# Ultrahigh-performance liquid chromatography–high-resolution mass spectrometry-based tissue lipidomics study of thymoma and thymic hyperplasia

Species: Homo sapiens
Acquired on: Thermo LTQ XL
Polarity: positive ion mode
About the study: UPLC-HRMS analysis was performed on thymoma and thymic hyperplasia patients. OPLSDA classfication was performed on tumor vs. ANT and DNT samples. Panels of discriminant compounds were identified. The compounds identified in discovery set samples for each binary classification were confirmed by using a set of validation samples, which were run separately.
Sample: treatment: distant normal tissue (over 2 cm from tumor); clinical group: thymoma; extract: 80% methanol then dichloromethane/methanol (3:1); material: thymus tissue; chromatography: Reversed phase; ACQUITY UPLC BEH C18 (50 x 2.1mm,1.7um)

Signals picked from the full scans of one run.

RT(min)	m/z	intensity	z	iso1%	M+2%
0.56	344.186	2.7e4	-	-	-
0.56	342.154	2.3e4	-	-	-
0.56	459.275	2.2e4	-	-	-
0.56	604.351	2.1e4	-	-	-
0.56	585.284	2.1e4	-	-	-
0.56	273.167	2.0e4	-	-	-
0.56	541.211	1.9e4	-	-	-
0.56	268.212	1.5e4	-	-	-
0.56	196.668	1.5e4	-	-	-
0.56	566.271	1.5e4	-	-	-
0.56	527.208	1.3e4	-	-	-
0.56	416.248	1.2e4	-	-	-
0.56	548.259	1.1e4	-	-	-
0.58	432.296	5.2e4	-	-	-
0.58	302.208	5.2e4	-	-	-
0.58	606.215	3.8e4	1	24	-
0.58	195.119	3.2e4	-	-	-
0.58	195.128	2.8e4	-	-	-
0.58	344.183	2.0e4	-	-	-
0.58	598.259	1.4e4	-	-	-
0.58	166.086	1.2e4	-	-	-
0.59	290.269	5.7e4	-	-	-
0.59	432.320	3.2e4	-	-	-
0.59	544.360	2.9e4	1	34	-
0.59	415.195	1.4e4	-	-	-
0.59	251.185	1.3e4	-	-	-
0.59	800.176	9.8e3	-	-	-
0.61	818.407	5.6e4	1	39	-
0.61	432.313	4.7e4	-	-	-
0.61	460.292	3.6e4	-	-	-
0.61	228.195	1.9e4	-	-	-
0.61	461.254	1.9e4	-	-	-
0.61	814.850	1.3e4	-	-	-
0.61	482.190	1.0e4	-	-	-
0.62	432.213	6.7e4	1	18	-
0.62	552.327	3.8e4	1	46	-
0.62	510.280	3.6e4	-	-	-
0.62	660.444	1.7e4	-	-	-
0.62	741.137	1.4e4	-	-	-
0.62	432.368	1.3e4	-	-	-
0.64	108.061	3.8e4	-	-	-
0.64	274.258	3.5e4	-	-	-
0.64	198.641	2.8e4	-	-	-
0.64	518.308	2.5e4	-	-	-
0.64	626.350	1.9e4	-	-	-
0.64	108.311	1.1e4	-	-	-
0.64	436.167	1.1e4	-	-	-
0.64	545.026	9.9e3	3	102	-
0.64	504.294	9.8e3	-	-	-
0.64	1111.625	8.6e3	-	-	-
0.64	528.216	8.4e3	-	-	-
0.65	483.247	6.6e4	1	31	-
0.65	433.251	4.6e4	-	-	-
0.65	621.274	2.4e4	1	49	-
0.65	536.332	2.4e4	-	-	-
0.65	917.578	2.0e4	2	83	-
0.65	115.068	1.9e4	-	-	-
0.65	119.083	1.8e4	-	-	-
0.65	135.078	1.6e4	-	-	-
0.65	647.081	1.4e4	3	120	-
0.65	534.281	1.4e4	-	-	-
0.65	732.499	1.4e4	-	-	-
0.65	406.351	1.3e4	-	-	-
0.65	503.307	1.2e4	-	-	-
0.65	192.138	1.1e4	-	-	-
0.65	432.630	8.6e3	-	-	-
0.66	588.379	5.7e4	3	81	-
0.66	873.554	5.2e4	2	83	-
0.66	196.750	4.6e4	-	-	-
0.66	269.165	3.6e4	-	-	-
0.66	492.270	3.2e4	-	-	-
0.66	478.318	3.1e4	-	-	-
0.66	275.283	2.9e4	-	-	-
0.66	312.159	2.7e4	-	-	-
0.66	516.330	2.3e4	-	-	-
0.66	486.282	2.3e4	-	-	-
0.66	554.342	1.9e4	-	-	-
0.66	446.252	1.8e4	-	-	-
0.66	831.032	1.6e4	-	-	-
0.66	433.266	1.6e4	-	-	-
0.66	755.813	1.6e4	-	-	-
0.66	676.767	1.4e4	-	-	-
0.66	436.668	9.8e3	-	-	-
0.66	486.264	7.2e3	-	-	-
0.68	851.540	6.8e4	2	99	-
0.68	617.730	5.4e4	3	102	-
0.68	460.239	4.9e4	1	23	-
0.68	895.567	3.7e4	2	84	-
0.68	288.289	3.5e4	-	-	-
0.68	316.284	3.2e4	-	-	-
0.68	632.742	2.9e4	3	59	-
0.68	304.299	2.4e4	-	-	-
0.68	544.689	2.4e4	-	-	-
0.68	512.295	2.2e4	-	-	-
0.68	275.269	2.0e4	-	-	-
0.68	726.469	1.8e4	-	-	-
0.68	494.286	1.4e4	-	-	-
0.68	244.263	1.3e4	-	-	-
0.68	662.091	1.3e4	-	-	-
0.68	697.116	8.1e3	-	-	-
0.69	603.056	5.8e4	3	84	-
0.69	573.705	4.4e4	3	101	-
0.69	559.029	3.6e4	-	-	-
0.69	481.687	1.1e4	-	-	-
0.69	256.171	9.2e3	-	-	-
0.69	515.005	8.8e3	-	-	-
0.71	286.310	4.6e4	-	-	-
0.71	256.263	4.4e4	-	-	-
0.71	439.190	4.1e4	1	35	-
0.71	474.282	2.9e4	1	26	-
0.71	294.242	2.8e4	-	-	-
0.71	343.295	1.8e4	-	-	-
0.71	686.459	1.8e4	-	-	-
0.71	278.247	1.6e4	-	-	-
0.71	529.679	1.5e4	-	-	-
0.71	518.285	1.5e4	-	-	-
0.71	742.991	1.3e4	-	-	-
0.71	300.185	6.8e3	-	-	-
0.72	530.231	7.2e4	1	33	-
0.72	587.385	6.4e4	2	51	-
0.72	840.564	2.8e4	1	35	-
0.72	708.283	2.4e4	1	26	-
0.72	170.066	2.2e4	-	-	-
0.72	196.154	1.7e4	-	-	-
0.72	884.590	1.7e4	-	-	-
0.72	543.861	1.2e4	-	-	-
0.72	733.477	1.1e4	2	65	-
0.72	616.174	1.0e4	-	-	-
0.72	213.153	1.0e4	-	-	-
0.72	666.924	1.0e4	-	-	-
0.72	711.454	8.6e3	-	-	-
0.72	451.313	8.0e3	-	-	-
0.74	796.538	4.8e4	1	45	-
0.74	565.371	3.8e4	2	53	-
0.74	294.206	3.4e4	-	-	-
0.74	390.357	2.8e4	-	-	-
0.74	322.237	2.7e4	-	-	-
0.74	280.248	2.0e4	-	-	-
0.74	198.647	1.8e4	-	-	-
0.74	678.210	1.6e4	1	53	-
0.74	339.300	1.5e4	-	-	-
0.74	600.392	1.4e4	2	75	-
0.74	324.274	8.6e3	-	-	-
0.74	672.407	8.5e3	-	-	-
0.74	181.988	8.4e3	-	-	-
0.74	652.408	5.7e3	-	-	-
0.75	534.354	4.7e4	2	41	-
0.75	556.366	2.7e4	2	87	-
0.75	1006.649	2.3e4	1	43	-
0.75	578.379	2.2e4	2	51	-
0.75	492.344	1.9e4	2	72	-
0.75	664.158	1.9e4	-	-	-
0.75	1050.676	1.3e4	-	-	-
0.75	397.199	9.2e3	-	-	-
0.75	204.123	5.1e3	-	-	-
0.77	512.341	6.4e4	2	37	-
0.77	490.328	6.1e4	2	50	-
0.77	918.595	4.6e4	1	52	16
0.77	468.315	3.9e4	2	51	-
0.77	962.622	3.1e4	1	55	-
0.77	470.330	2.3e4	2	58	-
0.77	922.626	1.5e4	1	62	-
0.77	388.243	1.3e4	-	-	-
0.77	619.160	9.8e3	-	-	-
0.77	448.318	9.6e3	-	-	-
0.77	315.300	9.4e3	-	-	-
0.77	966.651	9.1e3	-	-	-
0.77	256.183	7.1e3	-	-	-
0.79	324.217	7.5e4	1	10	-
0.79	874.569	7.4e4	1	34	-
0.79	830.544	6.7e4	1	43	14
0.79	786.518	6.7e4	1	41	-
0.79	790.549	5.6e4	1	33	-
0.79	280.263	4.5e4	1	21	-
0.79	117.138	4.3e4	-	-	-
0.79	834.575	4.1e4	1	44	-
0.79	145.169	4.1e4	-	-	-
0.79	518.322	3.5e4	1	20	-
0.79	500.274	3.4e4	-	-	-
0.79	878.601	3.1e4	1	46	-
0.79	446.301	1.2e4	-	-	-
0.79	443.672	1.1e4	2	78	-
0.79	572.434	9.3e3	-	-	-
0.79	314.341	6.9e3	-	-	-
0.80	444.331	7.1e4	-	-	-
0.80	746.523	6.3e4	1	36	-
0.80	702.497	6.1e4	1	34	-
0.80	400.167	4.4e4	2	49	-
0.80	742.492	4.2e4	1	37	-
0.80	205.086	2.0e4	-	-	-
0.80	298.180	1.9e4	-	-	-
0.80	528.408	1.0e4	-	-	-
0.80	316.320	7.9e3	-	-	-
0.80	295.227	6.6e3	-	-	-
0.80	584.398	4.8e3	-	-	-
0.82	658.471	4.8e4	1	25	-
0.82	614.444	3.8e4	-	-	-
0.82	799.326	3.4e4	1	70	-
0.82	698.466	3.0e4	1	39	-
0.82	400.304	2.8e4	-	-	-
